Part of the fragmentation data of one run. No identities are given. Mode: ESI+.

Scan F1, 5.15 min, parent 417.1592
| mz | Int. |
| --- | --- |
| 417.1582 | 100 |
| 357.2487 | 50 |
| 357.7488 | 12 |
| 348.2417 | 11 |
| 366.2521 | 7 |
| 361.0980 | 7 |
| 147.1146 | 6 |
| 223.0505 | 6 |
| 162.9449 | 5 |
| 335.1255 | 5 |
| 335.1761 | 5 |
| 264.2660 | 4 |
| 279.1172 | 4 |
| 229.0006 | 3 |
| 147.0216 | 3 |
| 184.0710 | 3 |
| 236.2403 | 3 |
| 305.0286 | 3 |
| 271.2094 | 2 |
| 180.9575 | 2 |
| 390.1779 | 2 |
| 165.0299 | 2 |

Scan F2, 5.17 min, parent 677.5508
| mz | Int. |
| --- | --- |
| 677.5513 | 100 |
| 184.0732 | 57 |
| 185.0761 | 19 |
| 186.0774 | 8 |
| 659.5418 | 2 |
| 124.9997 | 1 |
| 675.3690 | 1 |

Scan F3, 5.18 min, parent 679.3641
| mz | Int. |
| --- | --- |
| 679.3630 | 100 |
| 184.0721 | 46 |
| 186.0778 | 30 |
| 185.0761 | 27 |
| 59.0620 | 10 |
| 187.0801 | 9 |
| 661.4381 | 4 |
| 124.9985 | 2 |
| 187.0995 | 2 |
| 677.3609 | 1 |
| 677.2039 | 1 |
| 661.5605 | 1 |
| 619.3004 | 1 |
| 188.0782 | 1 |

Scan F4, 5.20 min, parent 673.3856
| mz | Int. |
| --- | --- |
| 184.0728 | 100 |
| 673.3837 | 84 |
| 416.0328 | 19 |
| 281.0538 | 5 |

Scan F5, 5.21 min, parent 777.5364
| mz | Int. |
| --- | --- |
| 698.5258 | 100 |
| 184.0731 | 85 |
| 697.5187 | 67 |
| 699.5182 | 52 |
| 445.2307 | 18 |
| 646.3801 | 14 |
| 569.4710 | 13 |
| 514.4686 | 13 |
| 655.4166 | 11 |
| 639.4540 | 7 |
| 591.4406 | 7 |
| 515.4598 | 6 |

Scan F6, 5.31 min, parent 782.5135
| mz | Int. |
| --- | --- |
| 782.5129 | 100 |
| 564.3441 | 12 |
| 184.0726 | 10 |
| 219.1744 | 8 |
| 724.5449 | 8 |
| 346.1764 | 7 |
| 260.1640 | 6 |
| 764.5595 | 5 |
| 303.1698 | 2 |
| 599.4908 | 2 |
| 541.4801 | 2 |
| 665.4736 | 2 |
| 697.5310 | 2 |
| 723.4976 | 2 |
| 217.1580 | 1 |
| 723.5500 | 1 |
| 780.0054 | 1 |

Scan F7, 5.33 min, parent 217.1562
| mz | Int. |
| --- | --- |
| 217.1588 | 100 |
| 161.0951 | 27 |
| 57.0717 | 9 |
| 98.9759 | 9 |
| 157.0165 | 8 |
| 129.0698 | 3 |
| 146.0731 | 2 |
| 159.0795 | 2 |
| 158.0714 | 2 |
| 128.0679 | 1 |
| 200.1075 | 1 |
| 187.1121 | 1 |
| 55.0651 | 1 |
| 54.9879 | 1 |
| 201.1320 | 1 |
| 175.0692 | 1 |
| 173.0792 | 1 |
| 156.0938 | 1 |
| 155.0781 | 1 |
| 131.0855 | 1 |
| 155.0679 | 1 |
| 199.1026 | 1 |

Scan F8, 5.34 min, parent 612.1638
| mz | Int. |
| --- | --- |
| 355.0703 | 100 |
| 281.0511 | 95 |
| 612.1655 | 92 |
| 297.0830 | 59 |
| 299.0621 | 34 |
| 223.0632 | 32 |
| 595.3222 | 27 |
| 371.1041 | 14 |
| 373.0836 | 14 |
| 207.0329 | 14 |
| 595.1378 | 12 |
| 266.9992 | 7 |
| 225.0425 | 6 |
| 159.0786 | 5 |
| 285.0098 | 4 |
| 215.1428 | 3 |
| 577.4875 | 3 |
| 265.0226 | 3 |
| 415.0384 | 3 |
| 341.0163 | 2 |
| 209.0110 | 2 |
| 231.0804 | 2 |

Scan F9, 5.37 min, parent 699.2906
| mz | Int. |
| --- | --- |
| 640.4641 | 100 |
| 654.4481 | 47 |
| 516.4665 | 38 |
| 119.0859 | 21 |
| 515.4788 | 15 |
| 184.0712 | 14 |
| 120.0896 | 11 |
| 664.4752 | 9 |
| 514.4653 | 7 |
| 675.5421 | 6 |
| 601.5050 | 2 |

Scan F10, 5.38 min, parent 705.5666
| mz | Int. |
| --- | --- |
| 705.5726 | 100 |
| 184.0722 | 36 |
| 185.0756 | 18 |
| 186.0778 | 13 |
| 187.0805 | 2 |
| 687.5637 | 2 |
| 125.0004 | 2 |
| 86.0993 | 1 |
| 166.0690 | 1 |

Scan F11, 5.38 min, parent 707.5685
| mz | Int. |
| --- | --- |
| 707.5698 | 100 |
| 648.4972 | 28 |
| 524.5039 | 15 |
| 494.4936 | 2 |
| 500.4865 | 2 |
| 518.4921 | 1 |
| 705.3044 | 1 |

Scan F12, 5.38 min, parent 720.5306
| mz | Int. |
| --- | --- |
| 720.5338 | 100 |
| 621.3505 | 17 |
| 500.4851 | 10 |
| 518.4938 | 8 |
| 690.9980 | 5 |
| 691.4962 | 4 |
| 680.4356 | 3 |
| 184.0733 | 2 |
| 461.7902 | 2 |
| 501.4885 | 2 |
| 681.4445 | 2 |
| 718.6994 | 2 |
| 262.2552 | 2 |
| 280.2643 | 2 |
| 524.5045 | 2 |
| 519.5001 | 2 |
| 648.4998 | 1 |
| 661.4617 | 1 |
| 462.2936 | 1 |
| 650.4236 | 1 |
| 654.4299 | 1 |
| 185.0749 | 1 |

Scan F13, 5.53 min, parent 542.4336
| mz | Int. |
| --- | --- |
| 542.4320 | 100 |
| 507.3361 | 41 |
| 114.0662 | 35 |
| 225.0052 | 17 |
| 271.0471 | 7 |
| 253.0382 | 7 |
| 525.3436 | 6 |
| 243.0164 | 5 |
| 483.2484 | 5 |
| 235.0308 | 4 |
| 495.3023 | 4 |
| 237.0421 | 4 |
| 165.0908 | 3 |
| 524.3615 | 3 |
| 222.9882 | 3 |
| 429.3728 | 3 |
| 465.4041 | 2 |
| 259.0082 | 2 |
| 241.0027 | 2 |
| 196.9765 | 2 |
| 525.4635 | 2 |
| 477.2854 | 2 |

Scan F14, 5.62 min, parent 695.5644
| mz | Int. |
| --- | --- |
| 695.5679 | 100 |
| 636.4955 | 23 |
| 512.5011 | 12 |
| 580.5365 | 5 |
| 482.4917 | 2 |
| 184.0713 | 1 |
| 488.4875 | 1 |
| 86.0965 | 1 |
| 280.2651 | 1 |

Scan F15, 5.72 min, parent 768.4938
| mz | Int. |
| --- | --- |
| 768.4971 | 100 |
| 709.4211 | 23 |
| 184.0732 | 17 |
| 569.4577 | 4 |
| 162.9554 | 3 |
| 547.4743 | 2 |
| 585.4313 | 2 |
| 693.4442 | 2 |
| 752.5237 | 2 |
| 627.5233 | 1 |
| 709.4700 | 1 |
| 124.9985 | 1 |
| 766.0498 | 1 |
| 766.0164 | 1 |
| 465.2384 | 1 |
| 86.0967 | 1 |
| 146.9792 | 1 |

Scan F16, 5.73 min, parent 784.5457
| mz | Int. |
| --- | --- |
| 219.1749 | 100 |
| 184.0728 | 60 |
| 725.4711 | 23 |
| 601.4818 | 19 |
| 725.5118 | 9 |
| 185.0769 | 8 |
| 766.5401 | 7 |
| 146.9820 | 6 |
| 766.5761 | 6 |
| 782.0045 | 4 |
| 724.5425 | 4 |
| 579.4946 | 3 |
| 625.5158 | 3 |
| 186.0770 | 3 |
| 643.4658 | 3 |

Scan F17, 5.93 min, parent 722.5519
| mz | Int. |
| --- | --- |
| 722.5494 | 100 |
| 502.4971 | 10 |
| 520.5093 | 9 |
| 693.0134 | 7 |
| 693.5149 | 3 |
| 682.4459 | 3 |
| 462.7990 | 3 |
| 521.5138 | 2 |
| 280.2627 | 2 |
| 184.0724 | 2 |
| 503.5004 | 1 |
| 652.4377 | 1 |
| 720.7173 | 1 |
| 683.4530 | 1 |
| 264.2681 | 1 |
| 463.2964 | 1 |
| 656.4300 | 1 |
| 638.4257 | 1 |
| 720.2684 | 1 |
| 346.0115 | 1 |
| 581.4899 | 1 |
| 631.0202 | 1 |

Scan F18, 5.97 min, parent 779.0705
| mz | Int. |
| --- | --- |
| 720.4665 | 100 |
| 596.4750 | 77 |
| 184.0731 | 44 |
| 574.4927 | 18 |
| 595.4706 | 18 |
| 719.4624 | 18 |
| 146.9812 | 13 |
| 777.0399 | 6 |
| 573.4894 | 4 |

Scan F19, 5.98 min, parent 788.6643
| mz | Int. |
| --- | --- |
| 788.6648 | 100 |
| 647.5040 | 44 |
| 184.0732 | 13 |
| 599.5036 | 11 |
| 86.0974 | 10 |
| 603.5359 | 10 |
| 605.5124 | 8 |
| 729.5045 | 7 |
| 502.3301 | 5 |
| 198.0892 | 5 |
| 717.5947 | 4 |
| 361.2751 | 3 |
| 648.5073 | 2 |
| 508.3339 | 2 |
| 449.2662 | 1 |
| 185.0757 | 1 |
| 786.1306 | 1 |
| 600.5056 | 1 |
| 786.0152 | 1 |
| 478.3288 | 1 |

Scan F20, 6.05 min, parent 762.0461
| mz | Int. |
| --- | --- |
| 762.0479 | 100 |
| 621.4863 | 16 |
| 719.4620 | 9 |
| 599.5042 | 8 |
| 502.3289 | 7 |
| 703.4729 | 6 |
| 184.0728 | 5 |
| 621.9260 | 3 |
| 682.4460 | 3 |
| 573.4884 | 3 |
| 579.4902 | 3 |
| 725.5569 | 2 |
| 622.4264 | 2 |
| 502.4994 | 2 |
| 164.0087 | 2 |
| 732.5058 | 2 |
| 528.3425 | 2 |
| 520.5131 | 2 |
| 500.3092 | 2 |
| 733.0106 | 1 |
| 600.5058 | 1 |
| 506.3181 | 1 |

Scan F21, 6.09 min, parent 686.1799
| mz | Int. |
| --- | --- |
| 355.0701 | 100 |
| 686.1838 | 86 |
| 371.1020 | 61 |
| 281.0512 | 26 |
| 297.0841 | 15 |
| 429.0894 | 13 |
| 223.0632 | 13 |
| 266.9995 | 8 |
| 373.0833 | 7 |
| 299.0612 | 6 |
| 341.0190 | 6 |
| 207.0329 | 4 |
| 669.1592 | 3 |
| 184.0739 | 3 |
| 285.0100 | 3 |
| 225.0426 | 2 |
| 359.0338 | 2 |
| 445.1164 | 2 |
| 447.0988 | 1 |
| 73.0478 | 1 |

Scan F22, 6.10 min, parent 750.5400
| mz | Int. |
| --- | --- |
| 184.0729 | 100 |
| 692.5016 | 26 |
| 392.2951 | 20 |
| 567.4955 | 19 |
| 359.2609 | 14 |
| 561.4857 | 14 |
| 568.5054 | 10 |
| 691.4868 | 7 |
| 732.5400 | 6 |
| 411.2485 | 6 |
| 546.5314 | 5 |
| 478.3290 | 5 |
| 636.4460 | 4 |
| 390.2807 | 4 |
| 609.4919 | 4 |
| 744.5620 | 3 |

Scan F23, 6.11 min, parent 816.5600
| mz | Int. |
| --- | --- |
| 816.5532 | 100 |
| 757.4774 | 11 |
| 633.4859 | 11 |
| 184.0729 | 4 |
| 804.5536 | 4 |
| 568.5100 | 2 |
| 611.5021 | 1 |
| 758.5615 | 1 |
| 146.9823 | 1 |
| 805.5482 | 1 |
| 813.9155 | 1 |
| 769.4738 | 1 |
| 692.5004 | 1 |

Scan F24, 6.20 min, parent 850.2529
| mz | Int. |
| --- | --- |
| 850.2537 | 100 |
| 355.0704 | 48 |
| 371.1019 | 35 |
| 445.1201 | 21 |
| 429.0892 | 18 |
| 815.2162 | 17 |
| 341.0180 | 11 |
| 281.0507 | 10 |
| 503.1075 | 6 |
| 519.1382 | 5 |
| 297.0827 | 4 |
| 266.9987 | 4 |
| 223.0628 | 4 |
| 184.0732 | 4 |
| 577.1267 | 4 |
| 359.0281 | 3 |
| 299.0612 | 2 |
| 285.0099 | 2 |
| 832.5848 | 2 |
| 221.0840 | 2 |
| 415.0374 | 2 |
| 389.1117 | 1 |

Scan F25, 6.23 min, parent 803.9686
| mz | Int. |
| --- | --- |
| 745.4808 | 100 |
| 621.4873 | 93 |
| 184.0737 | 15 |
| 599.5038 | 9 |
| 146.9822 | 6 |
| 783.5717 | 5 |
| 801.9729 | 4 |
| 782.5766 | 3 |
| 313.2743 | 3 |
| 784.5748 | 3 |
| 489.2384 | 2 |
| 86.0972 | 2 |
| 185.0768 | 2 |
| 717.5969 | 1 |
| 478.3284 | 1 |

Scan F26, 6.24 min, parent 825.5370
| mz | Int. |
| --- | --- |
| 825.5457 | 100 |
| 621.4898 | 41 |
| 745.4846 | 40 |
| 184.0735 | 34 |
| 599.5126 | 27 |
| 804.5526 | 21 |
| 550.3290 | 14 |
| 478.3290 | 13 |
| 697.4196 | 12 |
| 641.5200 | 12 |
| 807.6520 | 8 |
| 785.4447 | 8 |
| 623.5001 | 7 |
| 550.2626 | 5 |
| 185.0775 | 4 |
| 697.9286 | 3 |
| 146.9814 | 2 |
| 367.1834 | 2 |
| 796.0048 | 2 |
| 491.2548 | 1 |
| 86.0971 | 1 |
| 313.2758 | 1 |

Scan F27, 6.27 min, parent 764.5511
| mz | Int. |
| --- | --- |
| 623.5044 | 100 |
| 579.5353 | 17 |
| 184.0727 | 5 |
| 313.2742 | 1 |

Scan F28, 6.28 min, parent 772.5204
| mz | Int. |
| --- | --- |
| 198.0882 | 100 |
| 184.0725 | 94 |
| 385.2737 | 36 |
| 388.2615 | 25 |
| 185.0750 | 23 |
| 631.5087 | 14 |
| 186.0769 | 11 |
| 623.5025 | 8 |
| 575.4978 | 5 |

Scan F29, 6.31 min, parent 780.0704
| mz | Int. |
| --- | --- |
| 721.4777 | 100 |
| 597.4857 | 78 |
| 575.5029 | 19 |
| 184.0726 | 14 |
| 146.9811 | 12 |
| 778.0296 | 4 |

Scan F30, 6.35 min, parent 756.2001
| mz | Int. |
| --- | --- |
| 184.0728 | 100 |
| 185.0763 | 4 |
| 754.1229 | 2 |
| 124.9994 | 1 |

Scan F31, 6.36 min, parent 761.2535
| mz | Int. |
| --- | --- |
| 184.0733 | 100 |
| 185.0762 | 45 |
| 186.0776 | 33 |
| 187.0805 | 4 |
| 759.1324 | 4 |
| 124.9995 | 3 |

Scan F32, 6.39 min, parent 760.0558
| mz | Int. |
| --- | --- |
| 184.0729 | 100 |
| 185.0757 | 36 |
| 186.0773 | 12 |
| 124.9996 | 5 |
| 758.1281 | 3 |
| 86.0973 | 2 |
| 757.1270 | 1 |

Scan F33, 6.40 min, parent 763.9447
| mz | Int. |
| --- | --- |
| 623.5045 | 100 |
| 579.5349 | 91 |
| 184.0732 | 34 |
| 185.0760 | 11 |
| 186.0778 | 10 |
| 575.5052 | 4 |
| 760.5820 | 4 |
| 124.9996 | 2 |
| 187.0824 | 2 |
| 577.6746 | 2 |
| 721.4653 | 2 |
| 581.5163 | 1 |
| 705.5060 | 1 |
| 449.2606 | 1 |
| 253.2522 | 1 |

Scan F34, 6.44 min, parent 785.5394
| mz | Int. |
| --- | --- |
| 184.0727 | 100 |
| 185.0750 | 42 |
| 783.0616 | 10 |
| 124.9995 | 7 |
| 86.0971 | 3 |
| 523.3593 | 3 |
| 522.3560 | 2 |
| 602.5237 | 1 |

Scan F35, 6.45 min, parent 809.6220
| mz | Int. |
| --- | --- |
| 184.0727 | 100 |
| 185.0755 | 35 |
| 806.9745 | 9 |
| 124.9993 | 5 |
| 86.0970 | 2 |

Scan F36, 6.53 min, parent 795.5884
| mz | Int. |
| --- | --- |
| 795.5903 | 100 |
| 184.0730 | 30 |
| 784.5881 | 21 |
| 579.5361 | 8 |
| 785.5884 | 8 |
| 747.4962 | 5 |
| 623.5056 | 5 |
| 185.0754 | 4 |
| 736.4942 | 3 |
| 654.5519 | 3 |
| 502.3283 | 2 |
| 748.4946 | 2 |
| 601.5228 | 2 |
| 612.5055 | 2 |
| 528.3453 | 2 |
| 504.3479 | 1 |
| 478.3285 | 1 |
| 186.0765 | 1 |
| 624.5065 | 1 |
| 778.5617 | 1 |
| 146.9812 | 1 |
| 700.2720 | 1 |

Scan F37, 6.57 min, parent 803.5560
| mz | Int. |
| --- | --- |
| 803.5586 | 100 |
| 184.0728 | 13 |
| 528.3438 | 12 |
| 478.3318 | 9 |
| 502.3287 | 5 |
| 601.5168 | 4 |
| 675.4402 | 4 |
| 504.3432 | 3 |
| 690.2889 | 3 |
| 675.9423 | 2 |
| 662.4290 | 2 |
| 798.5297 | 2 |
| 479.3346 | 2 |
| 801.4869 | 2 |
| 529.3483 | 2 |
| 528.2791 | 2 |
| 526.3293 | 2 |
| 505.3497 | 1 |
| 664.2669 | 1 |
| 800.9579 | 1 |
| 763.4612 | 1 |
| 602.5198 | 1 |

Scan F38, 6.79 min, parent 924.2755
| mz | Int. |
| --- | --- |
| 924.2720 | 100 |
| 371.1025 | 33 |
| 355.0700 | 33 |
| 429.0891 | 24 |
| 445.1209 | 18 |
| 889.2336 | 16 |
| 341.0201 | 11 |
| 281.0507 | 8 |
| 503.1094 | 6 |
| 184.0733 | 4 |
| 297.0783 | 4 |
| 837.6154 | 3 |
| 359.0413 | 3 |
| 223.0633 | 3 |
| 519.1351 | 2 |
| 667.1789 | 2 |
| 266.9985 | 2 |
| 207.0304 | 2 |
| 415.0327 | 2 |
| 577.1240 | 2 |
| 359.0241 | 1 |
| 870.6008 | 1 |

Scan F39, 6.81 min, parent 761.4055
| mz | Int. |
| --- | --- |
| 184.0733 | 100 |
| 185.0754 | 39 |
| 759.1422 | 11 |
| 125.0002 | 8 |
| 184.9575 | 4 |
| 86.0980 | 4 |
| 497.3444 | 3 |
| 496.3410 | 2 |
| 578.5230 | 2 |
| 505.3488 | 1 |
| 184.7899 | 1 |

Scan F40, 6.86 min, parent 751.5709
| mz | Int. |
| --- | --- |
| 362.2772 | 100 |
| 361.2740 | 83 |
| 391.2797 | 55 |
| 390.2765 | 50 |
| 610.5269 | 42 |
| 388.2928 | 14 |
| 733.5392 | 10 |
| 387.2896 | 9 |
| 203.1789 | 5 |
| 485.2856 | 5 |
| 364.2605 | 5 |
| 292.2993 | 5 |
| 269.2258 | 4 |
| 293.3023 | 4 |
| 484.2814 | 3 |
| 609.5233 | 3 |
| 365.2633 | 3 |
| 133.1007 | 3 |
| 611.5377 | 3 |
| 204.1825 | 3 |
| 465.3199 | 2 |
| 119.0858 | 2 |

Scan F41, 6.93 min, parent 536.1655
| mz | Int. |
| --- | --- |
| 281.0506 | 100 |
| 536.1664 | 96 |
| 503.1073 | 36 |
| 415.0359 | 22 |
| 519.1397 | 22 |
| 299.0610 | 21 |
| 326.9666 | 15 |
| 147.0648 | 12 |
| 341.0176 | 11 |
| 149.0454 | 7 |
| 221.0836 | 7 |
| 265.0204 | 4 |
| 359.0236 | 3 |
| 267.0080 | 3 |
| 73.0479 | 3 |
| 344.9779 | 3 |
| 207.0301 | 2 |
| 297.0788 | 2 |
| 223.0609 | 1 |
| 239.0947 | 1 |
| 355.0831 | 1 |
| 283.0297 | 1 |

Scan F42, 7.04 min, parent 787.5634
| mz | Int. |
| --- | --- |
| 184.0726 | 100 |
| 185.0746 | 39 |
| 785.0720 | 13 |
| 124.9997 | 7 |
| 86.0973 | 3 |
| 184.9571 | 3 |
| 525.3748 | 3 |
| 524.3719 | 2 |
| 604.5386 | 1 |

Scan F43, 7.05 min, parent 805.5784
| mz | Int. |
| --- | --- |
| 805.5760 | 100 |
| 502.3303 | 12 |
| 506.3600 | 9 |
| 184.0726 | 7 |
| 663.4399 | 4 |
| 603.5375 | 4 |
| 185.0753 | 2 |
| 663.9393 | 2 |
| 787.6083 | 2 |
| 503.3353 | 2 |
| 746.5455 | 2 |
| 664.2740 | 2 |
| 604.5400 | 2 |
| 665.4595 | 1 |
| 746.5168 | 1 |
| 802.9858 | 1 |
| 765.4758 | 1 |
| 507.3641 | 1 |
| 622.5541 | 1 |
| 622.4898 | 1 |
| 665.9596 | 1 |
| 504.3077 | 1 |

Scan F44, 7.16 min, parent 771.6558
| mz | Int. |
| --- | --- |
| 184.0722 | 100 |
| 630.5532 | 28 |
| 185.0751 | 4 |
| 629.5500 | 3 |
| 753.6288 | 2 |
| 124.9983 | 2 |

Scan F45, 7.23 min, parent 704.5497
| mz | Int. |
| --- | --- |
| 563.5408 | 100 |
| 184.0722 | 15 |
| 365.2671 | 4 |
| 339.2891 | 4 |
| 340.2922 | 4 |
| 341.2949 | 3 |
| 185.0749 | 3 |
| 314.2754 | 2 |
| 364.2672 | 2 |
| 313.2751 | 2 |
| 315.2851 | 1 |
| 366.2611 | 1 |
| 391.2824 | 1 |

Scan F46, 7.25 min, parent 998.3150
| mz | Int. |
| --- | --- |
| 371.1010 | 100 |
| 355.0697 | 96 |
| 429.0884 | 72 |
| 445.1198 | 68 |
| 963.2571 | 65 |
| 184.0730 | 46 |
| 503.1070 | 32 |
| 812.6157 | 31 |
| 341.0183 | 28 |
| 281.0515 | 26 |
| 519.1415 | 15 |
| 266.9989 | 12 |
| 359.0263 | 11 |
| 223.0638 | 10 |
| 299.0618 | 7 |
| 415.0337 | 7 |
| 815.6215 | 5 |
| 741.1895 | 4 |
| 221.0824 | 4 |
| 124.9999 | 4 |
| 297.0804 | 4 |
| 981.5726 | 4 |

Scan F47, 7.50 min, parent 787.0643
| mz | Int. |
| --- | --- |
| 184.0735 | 100 |
| 185.0762 | 12 |
| 785.0927 | 2 |
| 186.0782 | 2 |
| 124.9998 | 2 |

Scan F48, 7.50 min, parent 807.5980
| mz | Int. |
| --- | --- |
| 748.5646 | 100 |
| 624.5699 | 59 |
| 184.0728 | 8 |
| 504.3441 | 3 |
| 805.0183 | 2 |
| 146.9817 | 2 |

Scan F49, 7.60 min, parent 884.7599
| mz | Int. |
| --- | --- |
| 884.7598 | 100 |
| 813.6730 | 5 |
| 184.0735 | 5 |
| 198.0888 | 4 |
| 824.5499 | 4 |
| 86.0966 | 4 |
| 825.5394 | 3 |
| 825.6005 | 2 |
| 854.6186 | 2 |
| 603.5308 | 2 |
| 701.5594 | 2 |
| 797.6057 | 1 |
| 797.6406 | 1 |
| 848.6535 | 1 |
| 806.6685 | 1 |
| 506.3589 | 1 |
| 826.6987 | 1 |
| 799.6548 | 1 |
| 765.4641 | 1 |
| 848.6873 | 1 |
| 502.3225 | 1 |
| 848.6309 | 1 |

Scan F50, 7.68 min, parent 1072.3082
| mz | Int. |
| --- | --- |
| 1072.3102 | 100 |
| 355.0710 | 19 |
| 371.1015 | 15 |
| 429.0892 | 13 |
| 445.1208 | 12 |
| 1037.2765 | 10 |
| 653.5496 | 5 |
| 341.0179 | 5 |
| 281.0513 | 4 |
| 519.1379 | 4 |
| 503.1086 | 4 |
| 359.0283 | 2 |
| 777.5400 | 2 |
| 223.0623 | 1 |
| 266.9997 | 1 |
| 593.1712 | 1 |
| 653.5902 | 1 |
| 836.6172 | 1 |
| 221.0855 | 1 |
| 577.1244 | 1 |
| 415.0364 | 1 |
| 299.0592 | 1 |

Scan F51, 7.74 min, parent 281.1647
| mz | Int. |
| --- | --- |
| 151.0282 | 100 |
| 150.0257 | 82 |
| 149.0223 | 52 |
| 207.0898 | 12 |
| 281.1635 | 10 |
| 122.0329 | 8 |
| 161.0037 | 7 |
| 123.0353 | 7 |
| 205.0856 | 3 |
| 206.0899 | 2 |
| 121.0278 | 2 |
| 207.1062 | 2 |
| 98.9786 | 2 |
| 100.9782 | 2 |
| 161.0378 | 2 |
| 159.0274 | 2 |
| 151.9011 | 2 |

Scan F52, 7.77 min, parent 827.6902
| mz | Int. |
| --- | --- |
| 827.6888 | 100 |
| 184.0726 | 15 |
| 198.0883 | 12 |
| 809.6761 | 6 |
| 768.5625 | 5 |
| 185.0767 | 2 |
| 647.6136 | 2 |
| 819.7026 | 1 |
| 824.6378 | 1 |
| 512.8480 | 1 |
| 825.0124 | 1 |
| 629.5992 | 1 |
| 768.4974 | 1 |
| 630.6107 | 1 |
| 652.5993 | 1 |
| 784.5328 | 1 |
| 139.0130 | 1 |
| 777.5909 | 1 |

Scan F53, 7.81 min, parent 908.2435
| mz | Int. |
| --- | --- |
| 908.2417 | 100 |
| 371.1010 | 29 |
| 355.0692 | 27 |
| 445.1185 | 17 |
| 429.0887 | 16 |
| 281.0510 | 6 |
| 341.0196 | 6 |
| 519.1382 | 4 |
| 297.0830 | 3 |
| 359.0299 | 2 |
| 267.0000 | 2 |
| 223.0644 | 2 |
| 299.0606 | 2 |
| 503.0997 | 1 |
| 521.1157 | 1 |
| 285.0080 | 1 |
| 184.0744 | 1 |
| 207.0358 | 1 |
| 595.1317 | 1 |
| 147.0663 | 1 |
| 198.0862 | 1 |
| 826.6324 | 1 |

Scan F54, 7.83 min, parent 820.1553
| mz | Int. |
| --- | --- |
| 820.1531 | 100 |
| 790.6171 | 6 |
| 626.5845 | 5 |
| 750.5832 | 4 |
| 184.0734 | 4 |
| 761.6235 | 3 |
| 791.1188 | 3 |
| 612.6056 | 2 |
| 809.6539 | 2 |
| 586.5907 | 2 |
| 630.6240 | 2 |
| 631.6209 | 2 |
| 604.6048 | 2 |
| 587.5994 | 2 |
| 613.6141 | 1 |
| 605.6073 | 1 |
| 761.5447 | 1 |
| 793.5559 | 1 |
| 637.6238 | 1 |
| 767.5380 | 1 |
| 766.5424 | 1 |
| 760.6249 | 1 |

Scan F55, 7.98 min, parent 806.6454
| mz | Int. |
| --- | --- |
| 806.6489 | 100 |
| 184.0733 | 21 |
| 747.4934 | 9 |
| 361.2740 | 7 |
| 623.4996 | 6 |
| 446.3408 | 4 |
| 665.5894 | 3 |
| 387.2885 | 3 |
| 420.3294 | 2 |
| 803.9749 | 2 |
| 146.9809 | 2 |
| 601.5195 | 2 |
| 586.5885 | 1 |
| 577.5223 | 1 |
| 747.6021 | 1 |

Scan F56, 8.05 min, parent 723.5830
| mz | Int. |
| --- | --- |
| 723.5812 | 100 |
| 426.3195 | 11 |
| 663.4510 | 11 |
| 643.5266 | 6 |
| 607.3899 | 4 |
| 426.8198 | 4 |
| 551.3294 | 3 |
| 339.2898 | 3 |
| 495.2624 | 3 |
| 417.3133 | 2 |
| 664.4633 | 2 |
| 540.4803 | 2 |
| 325.2037 | 2 |
| 424.3200 | 1 |
| 417.8150 | 1 |
| 354.2064 | 1 |
| 262.2527 | 1 |
| 695.6522 | 1 |
| 506.3569 | 1 |
| 705.6281 | 1 |
| 413.3097 | 1 |
| 530.3367 | 1 |

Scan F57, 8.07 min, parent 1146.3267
| mz | Int. |
| --- | --- |
| 1146.3284 | 100 |
| 355.0702 | 18 |
| 371.1022 | 16 |
| 429.0901 | 15 |
| 1111.2856 | 13 |
| 445.1210 | 12 |
| 503.1074 | 7 |
| 519.1369 | 4 |
| 341.0193 | 4 |
| 281.0497 | 4 |
| 266.9988 | 1 |
| 221.0837 | 1 |
| 295.1045 | 1 |
| 787.5632 | 1 |
| 415.0378 | 1 |
| 663.5573 | 1 |
| 1112.2941 | 1 |
| 359.0293 | 1 |
| 297.0815 | 1 |
| 1095.2549 | 1 |
| 299.0612 | 1 |
| 667.1722 | 1 |

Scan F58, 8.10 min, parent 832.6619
| mz | Int. |
| --- | --- |
| 649.5201 | 100 |
| 184.0728 | 99 |
| 773.5126 | 94 |
| 670.6638 | 23 |
| 185.0760 | 12 |
| 627.5351 | 11 |
| 612.6134 | 11 |
| 652.6509 | 10 |
| 803.6232 | 7 |
| 387.2886 | 7 |
| 361.2735 | 6 |
| 814.6966 | 6 |
| 691.6083 | 6 |
| 669.6615 | 6 |
| 803.1321 | 6 |
| 830.0356 | 5 |
| 146.9815 | 5 |
| 773.5980 | 5 |
| 797.6617 | 4 |
| 652.6671 | 4 |
| 774.6366 | 4 |

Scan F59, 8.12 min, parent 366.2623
| mz | Int. |
| --- | --- |
| 88.1123 | 100 |
| 88.0758 | 12 |
| 279.0914 | 2 |
| 107.0868 | 1 |

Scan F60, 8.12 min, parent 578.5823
| mz | Int. |
| --- | --- |
| 578.5892 | 100 |
| 560.5760 | 42 |
| 266.2844 | 36 |
| 312.3270 | 10 |
| 284.2963 | 9 |
| 265.2503 | 5 |
| 576.6731 | 5 |
| 301.1386 | 3 |
| 151.1497 | 3 |
| 561.5253 | 2 |
| 266.2555 | 2 |
| 83.0851 | 2 |
| 71.0848 | 2 |
| 109.1016 | 2 |
| 135.1174 | 2 |
| 248.2461 | 2 |
| 341.3015 | 2 |
| 57.0740 | 2 |
| 239.2404 | 2 |
| 81.0715 | 2 |

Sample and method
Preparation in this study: Serum lipid extraction.
Study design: Serum lipidomics of patients with secondary progressive multiple sclerosis (SPMS) compared with benign multiple sclerosis (BMS). The aim is to find lipid biomarkers that distinguish SPMS from BMS. Pooled plasma, lipid standards and experiment pool runs serve as controls.
Method: LC-QTOF positive mode
Run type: pooled QC
Data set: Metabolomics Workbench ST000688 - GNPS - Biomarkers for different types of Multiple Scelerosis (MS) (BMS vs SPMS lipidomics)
